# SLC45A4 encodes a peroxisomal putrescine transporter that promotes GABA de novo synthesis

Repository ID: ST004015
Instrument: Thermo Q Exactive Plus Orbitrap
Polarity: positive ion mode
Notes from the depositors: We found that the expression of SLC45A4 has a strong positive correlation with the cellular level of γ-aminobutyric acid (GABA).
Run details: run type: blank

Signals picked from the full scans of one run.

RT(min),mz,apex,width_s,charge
16.33,85.042,3.5e4,3,-
16.35,85.042,3.7e4,2,-
16.35,305.159,3.5e4,148,-
16.36,91.054,2.6e4,12,-
16.36,184.097,2.1e4,56,-
16.36,127.112,2.2e4,14,-
16.37,350.217,5.1e4,122,-
16.38,98.097,2.3e4,79,-
16.38,85.042,3.7e4,2,-
16.39,264.180,2.2e4,30,-
16.42,198.112,2.1e4,45,-
16.44,85.042,4.0e4,3,-
16.47,91.054,2.6e4,14,-
16.48,120.089,3.0e4,181,-
16.48,143.107,2.5e4,82,-
16.48,107.049,2.2e4,48,-
16.48,125.096,2.2e4,73,-
16.49,85.042,3.9e4,6,-
16.50,288.195,2.3e4,56,-
16.51,101.108,2.3e4,134,-
16.52,246.169,2.1e4,4,-
16.52,79.022,2.9e4,151,-
16.54,91.054,2.8e4,8,-
16.56,185.117,3.6e4,160,-
16.56,266.196,2.1e4,58,-
16.58,85.042,3.7e4,3,-
16.59,213.167,2.2e4,92,-
16.61,85.042,3.8e4,3,-
16.62,248.185,2.7e4,144,-
16.63,210.133,2.4e4,142,-
16.64,116.986,2.6e4,81,-
16.68,132.121,2.2e4,46,-
16.69,280.175,4.6e4,136,-
16.69,85.042,3.8e4,8,-
16.70,344.242,2.8e4,171,-
16.75,336.310,2.3e4,61,-
16.75,273.253,2.1e4,12,-
16.80,85.042,3.7e4,6,-
16.88,144.102,2.9e4,596,-
16.92,85.042,3.1e4,2,-
